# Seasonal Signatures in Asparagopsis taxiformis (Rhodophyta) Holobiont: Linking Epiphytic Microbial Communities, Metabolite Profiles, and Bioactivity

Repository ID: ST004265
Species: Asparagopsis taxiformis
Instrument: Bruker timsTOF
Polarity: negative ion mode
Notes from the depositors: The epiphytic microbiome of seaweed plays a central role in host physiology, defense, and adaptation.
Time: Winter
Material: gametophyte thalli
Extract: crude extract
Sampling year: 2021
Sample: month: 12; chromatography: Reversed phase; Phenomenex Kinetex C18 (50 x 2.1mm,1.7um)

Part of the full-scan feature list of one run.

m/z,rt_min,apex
435.1431,6.93,3.1e3
433.1644,6.93,1.4e3
501.0891,6.97,3.0e3
499.0918,6.97,2.8e3
545.0391,6.97,2.3e3
319.2282,6.99,1.6e3
878.8166,7.02,3.5e3
297.2441,7.02,2.6e3
717.1409,7.02,2.5e3
305.2152,7.04,4.2e3
637.2875,7.04,3.2e3
659.2698,7.04,2.8e3
705.2127,7.04,1.9e3
643.1294,7.07,1.8e3
274.1816,7.09,3.0e3
365.1646,7.11,2.7e3
719.3083,7.13,3.6e3
467.1070,7.13,2.8e3
531.3177,7.15,2.5e3
471.1411,7.17,2.8e3
449.1592,7.17,2.5e3
321.2436,7.17,1.4e3
383.1870,7.19,2.0e3
714.9291,7.19,1.8e3
312.8230,7.19,1.2e3
569.3181,7.21,4.5e3
591.3007,7.21,3.8e3
235.1342,7.21,1.8e3
126.9215,7.24,1.8e3
240.7924,7.24,1.6e3
312.9142,7.24,1.3e3
242.7899,7.26,2.1e3
359.2625,7.26,1.1e3
295.2282,7.28,3.2e3
392.3018,7.28,2.9e3
326.2702,7.28,1.9e3
126.9359,7.28,1.7e3
485.2804,7.30,3.1e3
319.2298,7.30,2.3e3
334.8964,7.30,1.7e3
500.2784,7.31,2.9e3
299.2595,7.33,1.7e3
204.9138,7.33,1.1e3
675.3573,7.38,2.4e3
283.2283,7.38,1.7e3
379.1927,7.42,4.4e3
686.9249,7.42,2.6e3
609.9999,7.42,2.2e3
463.1747,7.42,2.1e3
690.9792,7.42,1.4e3
216.8334,7.42,1.4e3
483.1730,7.44,4.6e3
485.1689,7.44,3.2e3
323.2602,7.44,1.2e3
529.1209,7.46,3.6e3
528.1254,7.46,2.2e3
628.9801,7.48,4.2e3
527.1226,7.48,3.6e3
688.9223,7.48,3.4e3
573.0710,7.48,3.2e3
653.3021,7.48,2.3e3
457.7411,7.48,2.2e3
708.9211,7.48,2.1e3
707.9264,7.48,2.0e3
650.9624,7.48,1.8e3
481.1017,7.48,1.7e3
575.0692,7.48,1.7e3
210.8876,7.48,1.6e3
630.9775,7.48,1.6e3
449.3277,7.50,2.2e3
583.3159,7.53,3.6e3
184.8636,7.53,2.4e3
437.2912,7.53,2.3e3
515.4073,7.53,1.9e3
312.8234,7.53,1.1e3
549.3285,7.54,4.0e3
340.2863,7.54,2.8e3
313.2388,7.54,2.3e3
371.3172,7.54,1.4e3
443.1421,7.54,1.2e3
554.3469,7.58,3.1e3
354.3022,7.58,1.9e3
705.3517,7.58,1.7e3
369.3011,7.60,3.0e3
172.9108,7.61,1.7e3
570.9173,7.61,1.6e3
645.3410,7.63,2.9e3
275.2022,7.63,2.8e3
321.2434,7.65,1.9e3
662.1520,7.67,2.3e3
815.4248,7.71,3.1e3
371.3171,7.71,2.1e3
242.7902,7.71,1.8e3
804.8474,7.74,4.2e3
772.8665,7.74,4.0e3
850.7961,7.74,2.8e3
808.8418,7.74,1.5e3
580.3623,7.76,3.9e3
806.8459,7.76,3.5e3
299.2021,7.76,3.0e3
517.0599,7.76,2.9e3
240.7922,7.76,1.5e3
368.3172,7.78,4.3e3
469.2845,7.80,4.5e3
736.9252,7.80,2.7e3
471.7568,7.80,1.3e3
753.3290,7.81,4.4e3
263.1657,7.81,3.4e3
711.2025,7.83,3.7e3
299.2599,7.83,1.9e3
646.9878,7.83,1.6e3
644.9873,7.85,2.3e3
651.1808,7.85,2.2e3
269.2125,7.85,1.9e3
687.1572,7.85,1.9e3
309.2433,7.89,1.5e3
439.3061,7.91,2.7e3
540.3675,7.91,2.2e3
309.2048,7.97,2.0e3
557.4967,7.99,4.6e3
887.4813,7.99,3.3e3
537.3273,8.01,4.6e3
529.2974,8.01,2.8e3
240.0789,8.01,1.2e3
447.2745,8.03,3.7e3
485.7716,8.03,1.2e3
419.1514,8.05,2.2e3
383.1751,8.05,1.7e3
395.2809,8.05,1.6e3
623.3203,8.07,1.9e3
134.9732,8.07,1.3e3
250.1450,8.09,3.9e3
367.1626,8.11,1.8e3
397.3067,8.13,2.1e3
327.2901,8.15,1.7e3
461.3301,8.20,2.3e3
443.1414,8.22,2.7e3
524.7873,8.22,1.3e3
559.4212,8.24,2.8e3
583.5128,8.26,4.2e3
639.0229,8.26,2.4e3
321.2052,8.26,2.0e3
293.2107,8.26,1.8e3
311.2593,8.26,1.6e3
456.2744,8.28,3.9e3
799.4292,8.28,2.7e3
221.1547,8.28,1.5e3
485.0727,8.33,1.9e3
463.0907,8.33,1.4e3
903.4322,8.35,4.2e3
433.3317,8.37,2.0e3
429.2468,8.37,1.9e3
698.9325,8.39,1.7e3
606.9976,8.39,1.3e3
456.2297,8.41,3.3e3
438.8189,8.43,4.5e3
436.8207,8.43,2.6e3
345.2827,8.43,1.7e3
272.2313,8.47,3.4e3
547.4214,8.47,1.9e3
453.0642,8.49,3.4e3
434.3087,8.49,3.2e3
473.0491,8.49,2.7e3
196.8426,8.49,2.1e3
929.3565,8.49,1.6e3
343.2673,8.52,2.5e3
499.0687,8.52,2.4e3
706.8867,8.52,1.8e3
872.4891,8.52,1.4e3
752.8759,8.54,4.5e3
664.9347,8.54,2.9e3
754.8730,8.54,2.8e3
501.0645,8.54,1.5e3
236.1054,8.56,1.2e3
433.3323,8.59,3.2e3
239.2019,8.59,1.6e3
768.8701,8.63,3.0e3
770.8672,8.63,2.4e3
365.2181,8.63,2.2e3
734.8910,8.63,1.9e3
521.2201,8.63,1.3e3
788.8343,8.65,4.5e3
824.8105,8.65,2.4e3
172.8430,8.65,1.9e3
764.9203,8.67,4.3e3
800.8963,8.67,3.9e3
892.8322,8.67,3.2e3
802.8941,8.67,2.5e3
242.7902,8.67,1.6e3
766.9189,8.67,1.6e3
439.3063,8.70,3.5e3
513.8031,8.72,1.6e3
308.1972,8.74,1.4e3
352.2044,8.74,1.2e3
465.2240,8.74,1.2e3
525.1039,8.77,4.2e3
527.1009,8.77,2.9e3
672.2923,8.77,2.8e3
781.4655,8.80,4.2e3
341.2697,8.80,4.0e3
